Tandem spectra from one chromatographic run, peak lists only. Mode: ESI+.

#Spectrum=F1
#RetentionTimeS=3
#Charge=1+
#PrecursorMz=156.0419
156.042|100  113.964|45  131.974|29  72.938|28  74.097|14  90.948|13
130.063|13  115.964|4  108.958|3  114.966|3  133.975|3  132.976|2
126.956|2

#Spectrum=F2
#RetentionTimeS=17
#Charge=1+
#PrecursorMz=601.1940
601.194|100  295.087|15  455.107|9  277.078|5  367.117|5  265.076|5
439.140|3  223.065|3  157.034|3  365.081|3  145.034|2  293.072|2
169.034|2  143.019|2  187.044|2  302.959|2  120.023|2  203.038|2
177.213|2  51.062|1

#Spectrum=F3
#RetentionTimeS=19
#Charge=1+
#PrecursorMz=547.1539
311.064|100  293.054|44  547.154|17  185.012|8  173.012|7  191.023|6
221.033|5  203.023|5  251.044|5  312.068|5  158.996|5

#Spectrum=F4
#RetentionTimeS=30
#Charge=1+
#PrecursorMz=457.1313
457.130|100  279.177|5  405.477|4  199.908|4  390.211|4  338.047|3
263.140|3  124.020|3  65.953|3  51.029|3

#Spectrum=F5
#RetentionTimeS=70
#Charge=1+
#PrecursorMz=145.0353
122.019|100  84.960|18  97.008|9  145.035|5

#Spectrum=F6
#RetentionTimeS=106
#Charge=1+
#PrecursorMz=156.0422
156.042|100  113.964|96  72.938|68  131.974|60  90.948|34  74.097|22
130.063|13  108.959|8  114.965|8  115.965|7  132.959|6  132.975|5
89.052|4

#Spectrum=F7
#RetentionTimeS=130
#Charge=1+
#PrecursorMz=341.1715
341.171|100  205.097|19  241.118|12  295.793|9  88.956|7  242.034|7
109.026|7  100.987|7  64.997|7  66.928|5

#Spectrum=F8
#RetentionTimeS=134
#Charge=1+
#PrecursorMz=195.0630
135.044|100  58.066|33  136.048|11  113.964|6  117.028|5  66.906|5

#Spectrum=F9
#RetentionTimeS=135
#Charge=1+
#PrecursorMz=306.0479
306.047|100  291.024|18  258.045|16  261.184|11  246.170|10  287.201|9
263.041|7  107.086|7  161.167|7  243.176|7  148.898|6  228.160|6
75.991|5  56.893|5  183.942|5  90.883|5

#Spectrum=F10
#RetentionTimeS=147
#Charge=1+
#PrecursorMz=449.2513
449.250|100  431.239|13  329.843|7  331.795|7  176.938|6  64.052|6

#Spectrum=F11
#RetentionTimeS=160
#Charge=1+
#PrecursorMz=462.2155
457.211|100  403.180|62  391.179|42  409.190|40  359.153|33  385.167|26
439.198|25  373.166|24  421.191|23  458.213|12  403.229|9  341.141|7
56.966|6  181.008|6  160.989|5

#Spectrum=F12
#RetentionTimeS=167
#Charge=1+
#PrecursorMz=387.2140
387.213|100  133.958|9  84.081|8  201.136|8  234.764|7  293.082|7
132.859|6  57.990|5

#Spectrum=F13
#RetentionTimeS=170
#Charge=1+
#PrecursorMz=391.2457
391.245|100  149.023|6  106.070|3

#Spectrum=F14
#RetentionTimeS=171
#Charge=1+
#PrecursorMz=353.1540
216.102|100  335.142|67  353.158|19  75.027|11  84.081|11  217.105|7
343.361|7  76.911|7

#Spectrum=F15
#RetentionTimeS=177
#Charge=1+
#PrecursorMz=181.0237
181.024|100  120.081|90  138.091|86  121.089|74  176.980|60  121.065|55
136.076|52  164.070|52  140.069|47  74.097|44  121.101|40  93.071|40
139.982|40  59.926|23

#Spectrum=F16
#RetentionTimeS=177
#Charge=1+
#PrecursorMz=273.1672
273.167|100  164.999|20  211.100|9  56.966|8  148.076|8  202.093|7
241.119|7  54.077|4

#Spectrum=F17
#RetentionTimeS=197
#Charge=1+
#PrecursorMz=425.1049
361.143|100  254.070|94  379.155|41  343.132|27  272.080|18  236.059|17
200.059|10  362.147|9  384.156|7  384.317|5  383.062|4  396.389|4

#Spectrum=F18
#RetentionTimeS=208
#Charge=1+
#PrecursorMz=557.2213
557.221|100  277.116|14  451.160|13  303.096|8  433.883|4  211.005|4
337.239|4  93.926|4

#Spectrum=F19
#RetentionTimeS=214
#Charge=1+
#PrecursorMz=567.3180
345.181|100  442.234|55  567.316|52  470.266|28  166.086|26  180.102|18
443.237|9  346.186|7  83.086|7  126.092|6  178.086|6  98.061|5
548.372|5  55.055|4

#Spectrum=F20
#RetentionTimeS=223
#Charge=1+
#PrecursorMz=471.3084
471.312|100  345.180|34  180.102|27  166.086|13  346.187|9  83.086|9
347.162|8  323.815|6  72.951|6  421.918|6  57.919|5

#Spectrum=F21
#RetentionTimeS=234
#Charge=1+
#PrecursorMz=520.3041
520.305|100  456.305|11  273.302|10  330.272|8  477.787|8  397.841|7
216.201|7  112.868|7  224.192|6

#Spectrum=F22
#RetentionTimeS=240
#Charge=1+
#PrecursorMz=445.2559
445.252|100  403.246|17  160.097|15  329.247|13  109.101|11  135.081|9
81.071|9  95.086|8  145.101|7  264.750|7  156.904|5

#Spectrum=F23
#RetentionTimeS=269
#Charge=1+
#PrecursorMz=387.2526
387.256|100  369.242|62  287.200|49  351.232|38  370.248|13  147.117|13
333.220|12  95.086|11  101.060|11  133.101|11  145.102|11  175.112|8
107.086|8  243.138|8  119.086|8  159.117|8  173.132|8  93.070|8
195.117|8  323.238|8  171.117|8  81.070|7

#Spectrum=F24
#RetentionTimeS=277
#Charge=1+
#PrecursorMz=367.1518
115.033|100  367.151|83  141.012|35  95.086|8  56.020|5

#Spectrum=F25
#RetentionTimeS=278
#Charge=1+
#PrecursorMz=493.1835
493.184|100  142.939|13  212.980|7  442.408|6  177.876|5  208.849|5
210.778|5  77.980|5  58.013|4  52.980|4

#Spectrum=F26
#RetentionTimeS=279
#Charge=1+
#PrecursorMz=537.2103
537.210|100  142.939|13  125.936|8  417.257|7  429.126|4  429.192|4
322.016|4  336.753|3  208.772|3  92.897|3  105.069|3  131.106|3
55.928|2

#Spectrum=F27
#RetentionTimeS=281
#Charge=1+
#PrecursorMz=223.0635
223.063|100  214.112|27  56.965|19  81.070|13  95.086|12  93.071|12
114.016|11  162.090|11  142.060|11  147.812|10

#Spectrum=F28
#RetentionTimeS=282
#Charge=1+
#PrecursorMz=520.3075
520.307|100  510.564|8  208.838|7  151.977|6  94.067|5

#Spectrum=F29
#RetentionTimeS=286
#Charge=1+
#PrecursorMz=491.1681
491.168|100  142.938|25  463.237|12  445.228|10  212.981|7  260.196|7
77.103|6

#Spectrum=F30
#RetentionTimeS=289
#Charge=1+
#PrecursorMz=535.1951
535.195|100  142.939|19  125.936|13  415.249|6  455.238|5  346.790|5
230.978|5  230.075|4

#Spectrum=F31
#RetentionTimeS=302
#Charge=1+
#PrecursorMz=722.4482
180.102|100  430.269|33  305.186|23  168.102|12  181.105|8  434.947|6
110.142|5

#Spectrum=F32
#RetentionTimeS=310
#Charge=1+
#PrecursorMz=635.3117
349.143|100  367.154|43  224.059|19  510.227|17  180.102|15  331.134|13
456.217|10  242.070|10  385.143|8  350.146|8  372.158|5  361.144|5
254.070|4  343.141|4

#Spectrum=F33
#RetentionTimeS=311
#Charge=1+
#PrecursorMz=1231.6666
349.143|100  367.154|50  510.226|12  385.142|11  331.132|10  224.059|9
456.216|8  350.147|8  242.068|5

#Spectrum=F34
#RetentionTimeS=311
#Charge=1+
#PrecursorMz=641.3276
224.066|100  337.149|71  212.066|32  315.168|18  349.150|12  338.151|7

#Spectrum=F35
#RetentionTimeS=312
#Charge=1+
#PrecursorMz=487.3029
165.052|100  103.039|74  169.793|56  109.102|54  205.984|50  112.906|50
54.024|44  119.086|44  57.907|43  64.999|40

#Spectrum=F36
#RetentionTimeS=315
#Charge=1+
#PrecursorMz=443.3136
425.304|100  95.086|89  81.070|62  109.102|62  107.086|54  133.101|52
159.117|47  145.101|43  121.101|41  175.148|38  147.117|37  149.096|36
83.086|35  105.070|33  407.295|32  171.117|31  161.132|31  135.117|30
69.071|30  119.085|28  185.132|28  173.132|27

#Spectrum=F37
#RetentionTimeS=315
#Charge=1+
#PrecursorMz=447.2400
447.239|100  95.086|20  411.289|20  429.298|19  75.027|18  429.233|15
107.086|12  109.102|10  147.117|10  157.101|9  149.132|9  69.071|8
187.149|7  185.132|7  102.139|7  204.092|7  135.117|7  190.806|7
284.807|7  155.085|7  179.174|7  214.188|7

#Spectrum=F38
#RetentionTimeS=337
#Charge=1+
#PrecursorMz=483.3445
483.351|100  118.809|7  402.089|7  94.399|7  99.540|6  209.061|6
67.157|5  59.520|5

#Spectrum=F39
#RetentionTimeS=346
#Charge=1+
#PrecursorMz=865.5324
80.948|100  473.241|40  82.945|22  437.263|21  687.766|5  835.429|5
303.007|4  588.251|4

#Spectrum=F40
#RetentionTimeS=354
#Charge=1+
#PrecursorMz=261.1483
147.080|100  261.152|54  243.139|34  119.085|30  215.143|28  136.112|27
135.081|22  225.127|16  201.128|14  99.044|10  173.096|9  199.111|7
161.096|7  207.118|7  234.001|6  217.184|6  81.070|5

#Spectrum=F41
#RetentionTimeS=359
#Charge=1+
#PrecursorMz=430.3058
430.302|100  75.027|21  81.070|18  411.327|14  119.086|12  95.086|12
109.102|12  107.086|11  135.117|11  159.117|10  121.101|9  420.960|8
185.132|7  314.175|7  69.071|7

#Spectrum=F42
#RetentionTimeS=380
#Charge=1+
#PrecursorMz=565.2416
565.241|100  212.981|18  125.936|15  142.938|13  440.433|7  209.844|7
274.249|6  174.054|6  101.025|5  60.010|5  55.932|5  101.039|5

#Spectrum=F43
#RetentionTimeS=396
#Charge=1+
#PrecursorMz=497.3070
469.283|100  451.272|40  497.305|38  470.286|18  415.251|17  433.264|16
492.300|15  345.239|14  455.310|7  460.762|7  329.244|6  92.108|5

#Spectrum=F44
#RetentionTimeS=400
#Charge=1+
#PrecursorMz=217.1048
217.104|100  121.101|14  80.948|13  157.026|11  107.086|11  109.101|8
95.086|7  93.070|6  187.860|6

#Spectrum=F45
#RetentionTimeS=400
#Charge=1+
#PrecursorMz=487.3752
487.379|100  439.674|5  348.454|4  97.755|4  184.255|4  53.818|3

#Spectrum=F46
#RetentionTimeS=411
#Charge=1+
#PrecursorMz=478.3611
478.360|100  129.089|3  165.010|3  75.090|3

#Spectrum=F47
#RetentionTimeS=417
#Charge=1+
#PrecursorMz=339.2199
339.220|100  321.210|33  56.966|4  322.214|3  192.852|3  53.922|2

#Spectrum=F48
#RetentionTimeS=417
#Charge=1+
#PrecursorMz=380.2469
339.220|100  357.232|64  321.210|34  339.181|7  340.224|7  375.242|6
380.247|6  80.949|5

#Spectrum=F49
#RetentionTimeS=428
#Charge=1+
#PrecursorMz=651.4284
371.188|100  353.178|20  372.192|11  351.160|11  394.208|7  455.010|6
422.323|6  212.854|5  165.091|5  89.061|5  179.950|5  55.905|4

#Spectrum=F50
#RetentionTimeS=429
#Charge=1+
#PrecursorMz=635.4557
355.215|100  337.204|31  373.227|18  635.455|7  378.232|6

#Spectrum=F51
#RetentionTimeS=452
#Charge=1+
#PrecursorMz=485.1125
485.113|100  401.854|6  449.191|4  58.932|4

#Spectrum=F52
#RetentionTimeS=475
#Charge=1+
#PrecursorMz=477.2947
477.294|100  341.242|16  198.051|9  337.728|8  402.357|8  269.914|7
336.265|7  85.083|6

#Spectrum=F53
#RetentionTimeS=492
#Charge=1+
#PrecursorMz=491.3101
491.310|100  341.243|19  230.981|5  444.150|5  92.058|5  170.020|5
59.029|4

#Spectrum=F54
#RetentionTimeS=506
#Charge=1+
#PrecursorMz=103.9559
62.930|100  58.066|34

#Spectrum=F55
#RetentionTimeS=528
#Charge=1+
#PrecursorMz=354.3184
95.016|100  93.037|69  79.021|52  117.073|47  331.302|40  131.089|40
91.058|26  313.291|26  71.086|20  285.008|17  135.084|17  61.011|16
75.027|15  77.006|13  96.996|11  147.084|10  107.053|9  149.100|9
73.047|8  145.104|8  163.115|8  325.400|7

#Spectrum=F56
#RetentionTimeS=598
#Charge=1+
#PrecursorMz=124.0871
124.087|100  116.972|19

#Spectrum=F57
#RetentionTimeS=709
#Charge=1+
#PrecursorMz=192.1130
192.112|100  133.065|84  150.102|52  148.087|39  151.098|33  133.076|32
176.082|23  109.076|23  124.087|22  105.070|20  175.086|17  152.082|17
174.103|16  149.082|15  151.109|15  58.066|14  107.061|14  151.087|13
69.045|13  134.071|12  83.061|12  175.098|11

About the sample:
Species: Rattus norvegicus
Acquired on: Q Exactive
Study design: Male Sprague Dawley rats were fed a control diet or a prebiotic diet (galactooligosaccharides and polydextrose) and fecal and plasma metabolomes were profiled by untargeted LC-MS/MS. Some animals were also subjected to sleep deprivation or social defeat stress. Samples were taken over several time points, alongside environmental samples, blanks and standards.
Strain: Sprague Dawley
Treatment: prebiotic diet (GOS and polydextrose)
Time: time point 3
Latitude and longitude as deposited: 42.06 N, 87.67 W
Method: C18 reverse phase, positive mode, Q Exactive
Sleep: sleep deprivation
Material: feces
Extract: methanol-water methanol-water (1:1)
Study: ONR Primary - Stool and Plasma
Accession: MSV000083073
